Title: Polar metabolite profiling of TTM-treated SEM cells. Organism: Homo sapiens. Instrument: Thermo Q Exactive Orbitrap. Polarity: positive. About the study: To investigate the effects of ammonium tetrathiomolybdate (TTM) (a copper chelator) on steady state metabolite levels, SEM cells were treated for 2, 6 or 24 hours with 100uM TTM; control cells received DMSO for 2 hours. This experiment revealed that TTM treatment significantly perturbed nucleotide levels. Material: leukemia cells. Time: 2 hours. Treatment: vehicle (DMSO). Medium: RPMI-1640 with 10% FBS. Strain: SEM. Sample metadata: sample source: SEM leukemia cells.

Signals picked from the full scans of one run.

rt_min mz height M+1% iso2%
11.70 240.072 4.1e5 - -
11.70 203.151 2.5e5 - -
11.70 211.003 2.4e5 - -
11.70 251.116 1.9e5 - -
11.70 375.056 1.9e5 - -
11.70 223.046 1.8e5 - -
11.70 454.099 1.4e5 - -
11.70 268.067 1.3e5 - -
11.70 300.036 1.2e5 - -
11.70 613.161 1.1e5 - -
11.70 253.104 1.0e5 - -
11.70 400.110 1.0e5 - -
11.70 122.082 9.6e4 - -
11.70 187.024 9.3e4 - -
11.70 217.046 8.7e4 - -
11.72 716.985 1.9e5 - -
11.72 282.119 8.7e4 - -
11.74 356.062 8.4e4 - -
11.76 211.108 5.7e5 - -
11.76 547.974 4.0e5 26 -
11.76 128.144 1.2e5 - -
11.76 710.367 9.0e4 - -
11.76 530.036 9.0e4 - -
11.76 185.165 8.5e4 - -
11.76 103.131 8.5e4 - -
11.78 506.946 5.2e5 25 21
11.78 216.051 4.9e5 - -
11.78 506.961 3.2e5 - -
11.78 238.056 9.0e4 - -
11.80 523.974 2.3e5 - -
11.80 343.067 1.2e5 - -
11.80 561.971 1.1e5 - -
11.80 391.089 9.5e4 - -
11.82 710.080 2.1e5 - -
11.82 710.224 2.1e5 - -
11.82 375.104 2.0e5 - -
11.82 261.072 1.2e5 - -
11.84 229.032 9.7e4 - -
11.86 257.092 2.5e5 - -
11.86 828.260 1.3e5 - -
11.88 210.062 8.7e5 - -
11.88 193.035 3.2e5 - -
11.88 290.051 3.1e5 - -
11.88 256.031 1.3e5 - -
11.88 249.072 1.2e5 - -
11.88 828.092 1.2e5 - -
11.88 709.650 1.1e5 - -
11.88 245.077 9.4e4 - -
11.88 428.105 9.0e4 - -
11.88 147.029 8.6e4 - -
11.90 230.991 1.4e5 - -
11.92 212.213 4.8e5 - -
11.92 175.024 1.9e5 - -
11.94 322.078 7.1e5 11 -
11.94 444.033 4.8e5 - -
11.94 271.057 3.3e5 - -
11.94 621.320 1.4e5 - -
11.94 289.115 1.3e5 - -
11.94 147.092 8.9e4 - -
11.94 712.222 8.8e4 - -
11.94 295.086 8.3e4 - -
11.96 215.081 6.2e5 - -
11.96 207.109 5.9e5 - -
11.96 144.066 4.9e5 - -
11.96 320.062 1.8e5 - -
11.96 321.094 1.3e5 - -
11.98 365.120 1.3e5 - -
11.98 710.367 1.2e5 - -
12.00 265.075 1.1e5 - -
12.00 115.039 9.3e4 - -
12.02 125.071 8.3e5 - -
12.02 126.055 4.7e5 - -
12.02 95.061 2.4e5 - -
12.02 97.992 1.3e5 - -
12.02 367.096 1.1e5 - -
12.02 347.146 8.4e4 - -
12.04 505.961 3.2e5 - -
12.08 139.018 2.8e5 - -
12.08 206.067 2.0e5 - -
12.08 356.083 1.6e5 - -
12.08 285.040 1.4e5 - -
12.08 505.977 1.1e5 - -
12.08 112.051 9.9e4 - -
12.10 368.083 2.3e5 - -
12.10 269.062 1.9e5 - -
12.10 205.035 1.8e5 - -
12.13 331.078 3.1e5 - -
12.13 210.101 1.3e5 - -
12.15 245.027 6.0e5 - -
12.15 240.072 3.3e5 - -
12.15 261.001 1.0e5 - -
12.15 391.088 8.9e4 - -
12.17 341.004 1.4e5 - -
12.17 390.066 1.2e5 - -
12.19 200.104 2.3e5 - -
12.19 322.994 2.0e5 - -
12.19 98.097 9.4e4 - -
12.21 606.087 1.1e5 - -
12.25 536.167 9.1e4 - -
12.25 176.140 8.3e4 - -
12.27 372.115 1.1e5 - -
12.29 292.103 1.4e5 - -
12.31 164.007 1.3e5 - -
12.31 387.056 8.5e4 - -
12.33 360.093 2.7e5 - -
12.33 375.104 1.9e5 - -
12.33 400.146 1.4e5 - -
12.35 208.046 4.6e5 - -
12.35 377.071 2.7e5 - -
12.35 370.135 1.3e5 - -
12.35 347.060 1.1e5 - -
12.35 359.061 9.3e4 - -
12.37 306.094 1.6e5 - -
12.37 301.067 1.0e5 - -
12.43 170.093 1.8e5 - -
12.43 338.073 1.5e5 - -
12.45 162.009 2.6e5 - -
12.45 189.160 1.9e5 - -
12.45 343.028 1.4e5 - -
12.45 286.250 1.2e5 - -
12.47 188.176 4.0e5 - -
12.47 241.119 2.7e5 - -
12.47 376.050 1.5e5 - -
12.47 440.105 1.2e5 - -
12.47 988.590 1.2e5 - -
12.49 422.094 1.6e5 - -
12.49 395.094 1.1e5 - -
12.51 179.036 1.9e5 - -
12.51 243.966 9.3e4 - -
12.53 336.057 1.5e5 - -
12.53 354.068 1.1e5 - -
12.55 424.103 1.7e5 - -
12.59 988.476 1.1e5 - -
12.59 397.090 1.1e5 - -
12.61 309.046 1.8e5 - -
12.63 341.049 1.9e5 - -
12.65 369.251 1.6e5 - -
12.65 331.028 1.5e5 - -
12.65 345.044 8.5e4 - -
12.67 373.039 1.4e5 - -
12.70 545.967 2.5e5 - -
12.72 133.098 1.7e5 - -
12.72 545.985 1.0e5 - -
12.72 456.100 9.0e4 - -
12.72 988.648 8.7e4 - -
12.74 167.082 4.1e5 - -
12.74 364.125 1.5e5 - -
12.74 115.087 1.0e5 - -
12.76 563.980 1.7e5 - -
12.76 243.098 9.3e4 - -
12.78 586.996 1.2e5 - -
12.78 184.109 1.2e5 - -
12.78 256.176 8.9e4 - -
12.78 284.061 8.4e4 - -
12.80 339.057 2.7e5 - -
12.80 371.094 1.6e5 - -
12.80 384.115 1.5e5 - -
12.80 546.970 9.1e4 - -
12.82 249.072 1.3e5 - -
12.86 278.088 2.5e5 - -
12.90 333.044 1.4e5 - -
12.96 197.093 3.9e5 - -
12.98 259.130 8.7e5 - -
12.98 230.122 1.7e5 - -
13.00 154.098 1.1e5 - -
13.02 101.060 9.5e4 - -
13.06 260.133 1.1e5 - -
13.06 207.125 9.6e4 - -
13.12 161.129 4.4e5 - -
13.14 276.994 1.3e5 - -
13.16 144.102 1.9e5 - -
13.16 252.138 1.1e5 - -
13.18 988.591 8.4e4 - -
13.22 324.093 1.2e5 - -
13.22 157.171 1.1e5 - -
13.24 156.085 1.9e5 - -
13.24 356.083 1.7e5 - -
13.26 301.017 1.5e5 - -
13.26 279.035 1.2e5 - -
13.26 160.076 1.2e5 - -
13.26 319.162 8.7e4 - -
13.38 331.028 1.5e5 - -
13.38 309.047 1.1e5 - -
13.38 290.144 8.8e4 - -
13.41 227.103 8.3e5 11 -
13.41 219.098 1.6e5 - -
13.43 289.140 6.1e5 - -
13.45 392.120 9.2e4 - -
13.49 255.098 1.3e5 - -
13.57 257.114 3.8e5 14 -
13.57 312.229 8.5e4 - -
13.59 380.131 5.2e5 17 -
13.59 366.042 3.5e5 - -
13.59 286.056 3.1e5 - -
13.59 212.056 2.4e5 - -
13.59 258.061 2.3e5 - -
13.59 425.141 1.4e5 - -
13.59 297.193 1.3e5 - -
13.61 665.131 7.0e5 26 7
13.61 276.072 3.5e5 - -
